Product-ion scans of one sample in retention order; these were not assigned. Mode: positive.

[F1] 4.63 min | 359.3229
129.0540 14
155.1037 17
206.1151 15
212.1022 20
226.2033 13
240.2312 100
241.2359 32
301.1809 14
306.1173 13
326.1758 14
337.1017 18
340.1428 13
357.1618 14
359.3256 71

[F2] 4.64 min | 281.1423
107.0473 89
113.0936 47
133.0647 54
151.0671 49
166.0957 44
171.1194 44
179.0723 55
199.0707 44
209.0543 44
211.0721 100
225.0882 60
251.7144 50
252.1250 49
262.1198 46

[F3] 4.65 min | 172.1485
84.9545 9
97.1005 10
100.0729 21
114.0841 7
114.0989 8
128.1064 30
129.1099 8
132.0022 8
140.0970 7
142.1211 30
143.0381 7
150.0130 10
168.1368 14
172.1514 100

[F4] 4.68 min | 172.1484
88.0551 16
110.0998 21
114.0928 22
128.1085 28
129.1062 17
130.0032 19
132.0044 23
140.1114 21
142.1316 26
148.0201 17
150.0136 21
151.0648 18
162.0729 16
172.1506 100

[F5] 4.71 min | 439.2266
121.0999 9
165.1199 10
258.1557 9
276.0726 11
312.1079 11
354.2417 9
358.7095 12
367.1913 9
383.2589 9
419.2742 11
429.2191 9
435.1729 10
437.2462 15
439.2287 100

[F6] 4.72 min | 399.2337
153.0920 41
180.0885 35
183.1327 33
211.1361 39
226.2154 31
227.1278 53
229.1103 42
254.2521 39
291.1676 31
306.1418 39
335.2969 31
344.7208 40
383.2431 49
399.2282 100

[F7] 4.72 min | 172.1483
88.9538 20
100.0747 29
101.0207 27
113.1296 15
128.1040 19
130.0054 22
132.0058 26
143.1240 23
150.0137 100
153.0896 23
155.1056 46
166.1522 24
170.1576 21
172.1475 79

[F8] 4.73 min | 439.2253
123.0813 60
170.0340 75
182.1161 57
189.1087 96
231.1271 72
240.2255 58
262.0685 56
265.1414 58
305.1502 64
313.0862 57
423.3471 60
436.2573 60
437.2357 100
437.2515 83

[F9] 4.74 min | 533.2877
93.0719 42
165.0560 42
271.0363 49
289.0964 41
305.1582 51
309.1796 42
375.2130 60
422.6595 43
435.2809 45
511.0373 43
530.2749 72
530.3557 57
531.2936 100
531.3551 54

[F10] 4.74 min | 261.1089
124.1079 21
140.0595 17
147.0761 17
177.0222 21
199.1742 18
200.1332 18
204.0233 26
208.0944 25
217.0926 18
221.0754 18
228.0930 23
242.1047 19
247.0817 18
261.1097 100

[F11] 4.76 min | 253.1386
100.9907 13
109.1039 13
147.0773 21
151.0428 12
161.0939 12
164.0655 14
164.0910 14
171.0676 16
199.0901 14
200.1023 16
205.0538 19
209.0488 16
224.0297 15
253.1413 100

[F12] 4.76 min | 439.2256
93.0662 19
109.0997 19
126.0981 21
143.1050 22
173.1302 21
217.1631 19
219.1414 20
251.0614 19
263.1426 20
323.1961 20
403.2173 34
437.2617 47
437.6762 20
439.2315 100

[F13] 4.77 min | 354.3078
109.1028 66
159.1095 66
167.1036 80
176.0756 68
192.1000 68
201.0607 65
210.1494 73
229.1285 71
282.2755 68
299.1310 66
315.0651 96
320.2604 100
334.6633 73
352.2198 72

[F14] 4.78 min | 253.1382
117.9598 79
135.1196 88
138.0432 75
139.0835 81
140.9935 75
177.1304 74
195.1469 72
206.1491 79
222.1207 100
230.9602 96
234.1196 74
235.1348 88
236.1093 76
244.1430 96

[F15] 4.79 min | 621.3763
83.0609 44
133.0847 40
142.0874 41
161.0984 39
227.1325 64
234.1226 42
236.1521 53
305.6713 41
336.1605 43
416.2307 52
427.1302 38
431.2287 77
563.3820 49
619.3807 100

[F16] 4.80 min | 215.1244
104.8509 16
105.0537 100
106.0567 9
123.0633 18
155.0036 8
159.0739 13
160.9343 11
161.1162 6
161.9560 9
179.1466 10
197.0476 11
201.1222 13
203.0177 15
203.0914 14

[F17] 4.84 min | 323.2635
109.0662 48
140.0347 100
163.1513 47
167.1154 54
207.1993 52
241.1094 52
241.1577 47
262.2132 93
263.2189 85
281.0582 52
293.1335 48
294.1362 60
300.1639 62
308.2426 89

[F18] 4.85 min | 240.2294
92.0532 3
99.0797 3
109.0996 4
110.1081 3
131.8615 3
161.1392 3
165.0560 3
177.0937 4
185.1284 3
196.0909 3
200.9053 3
218.0878 3
223.2021 3
240.2314 100

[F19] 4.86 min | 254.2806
95.0853 12
115.0215 11
126.0958 12
167.0230 10
195.0972 12
201.0831 11
202.0890 9
210.1002 9
217.1512 12
224.1159 12
241.0869 12
248.0994 9
252.1156 12
254.2835 100

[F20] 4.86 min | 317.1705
85.0628 22
145.0639 25
193.0980 25
202.1060 24
223.0119 27
231.1603 23
254.1485 24
257.1589 24
273.2294 22
275.1276 27
284.1469 39
287.1639 25
293.1372 24
299.1653 100

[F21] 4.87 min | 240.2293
96.9732 3
99.0460 2
105.0774 3
164.0806 2
165.1659 4
170.1523 2
179.1176 2
183.1714 4
198.1026 3
205.0764 2
221.0930 3
231.1028 3
236.8412 2
240.2321 100

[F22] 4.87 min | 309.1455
108.0544 16
131.0525 14
133.0654 20
137.0600 32
147.0518 13
162.0671 35
178.0766 14
235.0688 18
255.1394 15
267.1014 19
291.1964 15
293.1838 12
307.1883 30
309.1476 100

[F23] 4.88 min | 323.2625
105.0672 15
107.0471 15
136.0746 22
143.0834 16
145.0545 15
181.0861 15
199.1685 16
247.0597 15
249.0502 16
262.2137 100
263.2188 26
287.2077 16
304.2294 18
313.1459 15

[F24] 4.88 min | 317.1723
116.0440 70
146.0555 100
170.0251 69
215.0884 74
222.8157 68
226.1046 86
233.1100 81
249.1413 68
275.1272 68
277.0854 69
280.1750 79
285.1371 79
298.1230 78
299.1659 72

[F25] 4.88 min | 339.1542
99.0836 18
106.0753 17
109.0289 17
109.0601 17
158.0792 17
191.0458 22
223.1367 16
229.1102 16
239.1039 17
270.1490 16
278.1897 16
309.1578 16
322.8524 19
339.1581 100

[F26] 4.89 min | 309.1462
81.0722 25
99.0458 29
131.0898 23
133.0630 33
141.0762 27
147.0375 26
153.0941 25
241.1142 25
255.1016 23
276.1150 26
287.1127 24
291.1941 28
307.1725 31
309.1448 100

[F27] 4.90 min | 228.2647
98.9725 8
113.1315 9
114.0967 10
114.9722 9
120.0898 8
124.0744 9
127.0718 9
148.0657 9
153.0104 9
187.0993 13
190.9437 9
205.1130 10
225.0968 8
228.2667 100

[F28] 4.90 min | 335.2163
91.0589 25
93.0659 30
113.0976 25
121.0624 25
124.1209 32
127.1100 23
156.0610 27
224.1006 26
283.0969 25
297.1267 30
315.1560 26
316.6594 28
319.1114 32
335.2126 100

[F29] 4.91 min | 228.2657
97.9910 9
100.0427 9
127.0741 7
130.1210 8
131.0855 8
145.9952 9
160.8915 8
166.1699 9
177.0034 7
193.1143 9
195.1136 12
211.1744 8
216.0934 14
228.2675 100

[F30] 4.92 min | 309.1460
137.0677 43
171.0984 40
184.0466 45
199.0728 46
207.1391 40
235.0921 40
241.0680 44
269.1421 40
275.1635 48
287.1196 42
288.1390 43
298.6898 50
307.1766 77
309.1482 100

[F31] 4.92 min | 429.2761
97.0613 34
121.0646 43
166.1057 33
203.0377 32
213.9659 33
227.1261 36
269.1421 38
277.1082 32
295.1727 33
369.6661 38
387.1018 32
408.6845 34
418.2309 37
427.2454 100

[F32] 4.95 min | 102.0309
79.0161 100
82.0183 21
88.0220 99
91.0248 26
97.0276 73
99.8597 6
100.0069 19
100.0328 16

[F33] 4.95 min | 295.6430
90.9793 46
119.0801 42
140.9818 41
182.0299 43
191.0339 40
195.1359 43
200.0468 38
239.1653 66
259.2213 43
275.1342 71
277.2186 94
279.2333 100
284.1425 39
293.1404 43

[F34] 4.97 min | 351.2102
127.1102 13
145.0485 15
149.0995 16
157.0849 13
209.0486 12
217.1512 13
223.0654 13
255.1744 13
305.2127 12
321.1310 18
325.1416 14
343.1558 12
349.2032 15
351.2151 100

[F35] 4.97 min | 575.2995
171.1012 45
199.0965 41
227.1266 100
245.1356 65
305.1675 48
351.2495 35
387.2005 71
397.2218 88
539.2817 59
555.3641 40
557.2941 92
573.2561 49
573.3022 47
573.3663 36

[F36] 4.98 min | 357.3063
79.0565 13
123.1144 14
157.0050 13
163.0688 14
165.0918 14
169.1181 14
175.0470 14
201.0464 18
228.8572 14
254.2464 100
255.2545 29
313.1741 15
348.1287 14
355.0924 14

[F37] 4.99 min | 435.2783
139.0479 23
245.0648 22
265.1057 22
279.2230 24
320.1795 21
321.2773 21
359.1016 22
365.1328 22
417.1536 24
433.1520 45
433.2078 23
433.2531 25
433.3065 36
435.2821 100

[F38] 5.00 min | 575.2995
160.0370 64
227.1259 64
262.1425 67
265.1335 83
316.3343 79
387.2029 71
397.2234 78
415.2185 65
417.2383 63
419.2429 100
557.2996 96
557.3550 76
573.3056 96
573.3539 74

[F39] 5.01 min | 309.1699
83.0863 18
91.0534 15
95.0844 31
97.0279 17
97.0980 32
109.1015 16
155.1102 19
166.1698 31
170.0508 15
175.1125 17
183.1725 100
184.1742 34
293.2138 20
307.1907 17

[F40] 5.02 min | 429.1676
133.0611 8
239.1308 38
240.1357 8
257.1396 30
258.1474 8
275.1521 19
293.1615 7
347.1193 39
348.1212 7
365.1295 100
366.1364 15
367.1281 8
383.1378 34
384.1360 9

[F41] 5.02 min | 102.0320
78.9431 5
79.0167 100
79.8849 8
80.9289 5
83.0863 13
88.0223 84
88.0866 6
91.0243 20
92.0530 6
97.0299 18
100.0327 20

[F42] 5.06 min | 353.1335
95.0872 3
113.0935 3
161.1315 3
171.1167 3
184.1801 4
185.0281 3
188.0426 3
189.0866 3
211.1312 3
291.1866 3
333.1643 3
351.1788 3
351.2078 5
353.1357 100

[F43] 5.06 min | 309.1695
81.0720 11
83.0900 7
85.1000 12
95.0856 26
97.1008 7
109.0997 20
115.1174 8
123.1172 9
165.1653 11
183.1743 100
184.1763 15
193.1116 8
291.1950 7
293.2093 10

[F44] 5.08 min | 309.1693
85.0609 9
85.1025 10
95.0817 11
97.1015 9
99.1113 9
109.1009 26
110.1080 10
123.0790 11
147.1133 9
183.1727 100
184.1758 11
185.1825 10
235.1533 10
291.1944 24

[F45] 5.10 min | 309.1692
86.1013 13
95.0838 22
97.0982 29
99.1157 11
127.1081 11
142.9369 39
163.1083 12
183.1727 100
183.2090 12
223.1279 14
229.1526 12
291.1895 17
293.1646 14
307.2003 16

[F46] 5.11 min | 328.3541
120.9551 20
148.9877 55
157.0849 13
221.0843 13
221.1879 14
228.0963 13
235.2055 18
237.1447 13
285.1911 14
289.1404 13
293.2021 13
312.2874 13
326.3396 17
328.3581 100

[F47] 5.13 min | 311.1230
95.0853 8
97.0634 6
142.9384 25
165.1685 11
183.1775 14
212.1651 7
275.1628 7
277.2113 6
293.2107 7
295.2346 11
303.2202 7
309.1439 6
309.2034 11
311.1254 100

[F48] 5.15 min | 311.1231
95.0853 9
101.1127 9
137.0981 9
142.9373 33
153.1264 9
165.0943 11
171.1585 9
183.1695 9
184.1853 19
211.1313 10
237.1046 9
292.3029 10
309.2488 9
311.1266 100

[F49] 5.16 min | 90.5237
79.0198 74
79.0512 10
79.5190 42
88.0233 100
90.5262 77

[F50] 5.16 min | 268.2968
93.0699 7
107.0842 8
113.0576 8
141.1285 7
147.9958 7
209.1550 8
222.1389 7
235.1199 7
251.2347 8
258.1236 10
259.0805 8
264.0536 12
265.2094 8
268.3001 100

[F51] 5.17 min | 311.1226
83.0810 4
95.0833 8
99.0816 4
140.1089 5
142.9371 19
153.1363 5
184.1731 10
271.8100 5
291.1886 4
293.1814 5
293.2152 5
294.2251 4
295.2433 4
311.1248 100

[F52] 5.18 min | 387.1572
136.9212 72
154.9314 34
172.9370 38
192.8770 35
257.1411 25
268.2640 49
305.1098 87
323.1201 46
323.1245 49
327.1255 23
341.1291 100
359.1448 56
360.1469 23
365.1354 67

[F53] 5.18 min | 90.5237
79.0150 100
79.9259 11
88.0205 55

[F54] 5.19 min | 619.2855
133.0874 9
171.1012 10
181.9683 9
183.1725 29
230.2434 10
265.1586 7
279.9307 10
311.1246 20
332.1590 8
353.1354 100
354.1367 23
355.1374 9
601.8567 9
617.3231 12

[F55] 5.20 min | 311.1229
83.0937 8
99.0856 7
105.0692 8
128.0701 9
135.1128 8
142.9379 26
183.1709 8
198.2258 7
203.0549 8
233.1889 8
277.2145 13
287.1603 9
293.2106 7
311.1269 100

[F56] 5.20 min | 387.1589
110.0704 24
136.9232 36
154.9310 38
179.9816 26
187.0914 34
254.1230 24
275.1523 33
293.2075 30
305.1094 41
307.1209 24
323.1132 38
341.1302 100
342.1350 25
368.2367 26

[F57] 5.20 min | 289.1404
106.0509 65
116.0718 70
119.0845 56
120.9525 91
171.1142 56
176.1493 56
179.0749 64
217.1912 57
230.2482 69
232.1780 62
233.0006 57
234.1107 64
235.2056 86
253.2169 100

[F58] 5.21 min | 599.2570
126.9957 6
211.0900 7
227.1259 8
230.2480 6
311.1248 17
312.1335 8
409.2209 8
410.2233 7
437.2222 5
583.3047 8
583.3320 7
596.3497 8
597.3276 100
599.2622 10

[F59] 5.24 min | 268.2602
97.1027 5
99.0797 5
128.9840 5
133.0985 5
135.1152 7
137.1377 6
141.1262 5
151.1430 6
195.0639 5
213.0793 7
216.1319 5
245.1023 6
266.3159 5
268.2638 100

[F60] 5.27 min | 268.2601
107.0841 15
137.1376 17
169.0584 18
176.1572 13
178.0616 13
189.1256 17
207.1764 14
209.1808 13
229.1070 14
230.8606 13
236.0993 17
245.0883 34
251.0579 16
268.2620 100

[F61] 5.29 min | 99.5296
93.0316 26
97.0262 100

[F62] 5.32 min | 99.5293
78.9964 85
79.0194 100
80.0115 33
82.0124 62
88.0193 85
97.0066 85
97.0243 89

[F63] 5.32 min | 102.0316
79.0161 82
88.0226 100
91.0299 26
97.0293 76
99.0005 24
99.9991 6
100.0330 29

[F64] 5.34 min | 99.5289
79.0156 60
83.9942 100
86.9808 5
88.0028 59
88.0215 63
97.0105 52

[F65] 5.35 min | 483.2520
93.0700 19
107.0822 21
169.0845 21
209.1206 21
216.0265 19
235.1475 19
266.2030 25
293.1782 23
341.1361 30
378.7565 22
440.6790 19
463.3316 20
481.2859 49
483.2533 100

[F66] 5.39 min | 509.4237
194.1225 7
243.0840 7
265.1700 13
266.2085 100
267.1596 13
267.2115 32
268.2158 10
335.2492 7
484.7971 7
493.3224 9
500.2558 7
506.2743 7
507.2838 14
509.4223 8

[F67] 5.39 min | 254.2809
99.0380 9
127.0765 7
135.1149 9
153.1288 11
157.1222 9
181.1288 10
188.0726 9
202.0804 13
210.1231 10
221.1195 13
237.1505 10
237.1934 9
238.2613 9
254.2843 100

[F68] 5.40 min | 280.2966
83.0447 7
95.0852 7
99.0856 6
135.1174 7
139.1118 6
178.1094 7
193.0785 6
229.0932 6
230.1113 8
234.2356 5
250.1159 8
261.1379 6
278.0767 6
280.2988 100

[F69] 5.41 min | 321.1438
83.0828 18
109.0995 27
123.0503 25
151.0695 24
168.0688 24
197.1261 20
223.1336 18
245.0678 18
275.9765 23
279.1231 20
303.1576 21
303.1957 18
315.0752 20
321.1479 100

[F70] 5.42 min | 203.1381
115.1068 47
144.0014 56
151.0988 42
159.0884 52
162.1285 41
165.0149 33
171.1194 60
172.0971 53
173.0880 63
175.1391 42
177.1545 37
178.9284 41
182.0810 47
203.1420 100

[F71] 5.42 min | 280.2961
93.0641 10
106.0896 8
116.0590 11
135.0202 10
141.1355 11
191.1035 12
195.1471 11
199.1937 10
235.2510 10
241.0960 8
261.1540 15
261.2183 10
272.1480 11
280.3001 100

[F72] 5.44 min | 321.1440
97.1005 18
107.0552 14
127.1145 14
210.0769 17
225.1627 14
227.2070 17
229.1551 14
257.1234 13
277.2209 14
279.1894 17
290.1730 13
297.1338 15
300.1811 15
321.1452 100

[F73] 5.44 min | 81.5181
76.5147 35
77.9964 19
79.0144 100

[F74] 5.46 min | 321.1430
111.1152 94
121.1173 62
125.1321 71
137.0910 88
172.9388 59
192.8850 70
201.1648 62
219.0469 91
284.2035 64
287.2008 81
311.2047 100
319.1474 61
319.2002 70
319.3394 94

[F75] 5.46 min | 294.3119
83.0520 81
99.0787 82
109.1005 82
124.1300 73
133.1099 69
165.0942 78
188.0918 74
195.0943 78
237.0678 71
241.2073 69
254.7452 73
259.1733 88
265.1509 75
277.2200 100

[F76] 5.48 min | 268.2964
98.9787 3
109.0622 3
109.0975 3
124.9252 3
151.1087 3
155.1452 3
209.0802 3
212.1100 3
228.0871 3
231.1694 4
233.1921 4
249.2136 5
250.2168 3
268.2978 100

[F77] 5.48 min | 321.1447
93.0681 20
97.1048 18
107.0471 18
134.0600 17
135.0782 23
174.0662 18
220.1589 17
239.1317 24
242.1015 19
248.2437 19
255.0218 18
286.1261 21
291.1574 17
321.1444 100

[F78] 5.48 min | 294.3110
95.0834 10
97.0967 18
111.1170 10
160.1151 10
169.0818 9
183.0250 10
203.1401 11
221.1552 9
247.0692 9
275.1640 10
277.2113 10
281.1286 11
282.1473 13
294.3144 100

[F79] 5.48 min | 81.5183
79.0193 100

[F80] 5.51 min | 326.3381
91.0515 4
101.0567 4
149.0563 5
169.1155 4
197.0451 4
226.2064 4
241.1239 4
257.1142 4
268.2611 20
269.2502 4
282.1673 4
282.2977 5
324.3243 5
326.3406 100

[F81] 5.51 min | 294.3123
76.9996 10
109.1017 8
125.0587 9
139.1118 10
152.0987 8
158.1042 9
193.1229 8
221.1226 9
257.2674 10
259.2408 11
273.0695 10
278.2195 10
283.1812 9
294.3144 100

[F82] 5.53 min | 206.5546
97.0633 17
105.0330 64
109.0933 14
121.1020 21
125.9851 15
139.1142 15
160.9921 82
179.0010 26
186.0475 18
195.0478 100
197.0110 56
198.9354 18
202.1314 15
204.0547 14

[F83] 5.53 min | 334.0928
105.0331 22
110.1018 5
113.8420 5
145.1094 5
149.0589 30
150.0642 22
160.8462 5
160.9906 11
179.0009 8
207.1221 6
249.0425 8
321.1916 5
326.1681 5
334.0963 100

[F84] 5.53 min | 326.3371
122.1006 6
125.1299 5
128.0746 5
142.9346 8
142.9858 5
147.1230 5
165.0866 6
187.1132 5
225.0613 6
245.0679 6
267.0503 7
268.2606 16
285.2850 5
326.3406 100

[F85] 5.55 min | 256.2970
76.0743 3
89.0570 3
98.9846 4
121.1020 5
125.0920 4
188.0918 4
193.0648 4
203.1070 4
213.0675 3
239.1654 4
240.2383 6
249.9461 5
254.7199 3
256.2994 100

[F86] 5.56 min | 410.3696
137.1283 7
205.1989 7
321.3164 6
338.3360 17
339.3535 9
348.3250 13
367.1430 8
367.3673 8
371.1617 8
376.3179 24
377.3289 15
393.3492 14
394.3579 6
410.3730 100

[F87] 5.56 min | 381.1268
99.0420 13
111.0792 14
121.0954 13
149.0630 16
149.1311 12
179.1469 17
183.0680 17
205.0792 12
237.0249 13
359.1769 16
359.6825 14
360.1658 13
379.2460 56
381.1309 100

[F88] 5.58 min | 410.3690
203.1855 5
217.1190 5
226.2155 6
315.3087 6
321.3142 6
333.3167 13
338.3403 11
348.3270 12
349.3305 11
350.3410 9
367.1596 12
376.3180 22
394.3687 7
410.3748 100

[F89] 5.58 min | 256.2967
76.0750 4
158.9939 4
185.1420 4
186.0567 4
193.1976 5
201.1509 4
203.0862 4
209.1843 4
217.0868 4
223.1338 4
234.1445 6
235.0986 4
241.1209 5
256.2977 100

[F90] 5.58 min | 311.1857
85.1018 100
95.0815 31
99.1170 71
111.1275 32
127.1457 31
156.0837 38
192.0982 34
193.1645 35
197.0592 34
227.2404 34
267.8153 44
268.2636 78
293.2127 72
294.2141 39

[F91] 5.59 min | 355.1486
85.1051 43
91.0581 35
97.0968 32
99.0798 32
142.9385 100
175.1130 32
182.9524 34
202.0921 39
211.1344 64
296.1335 32
313.1866 64
331.1899 60
353.1311 37
353.2574 32

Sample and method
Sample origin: Homo sapiens
Mass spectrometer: maXis
Sample: material: hand skin swab; extract: ethanol-water (1:1); time: 4 months after first collection (Time2); method: maXis Impact, ESI positive
Dataset: Trace detection 10 volunteers 4 months later Time2
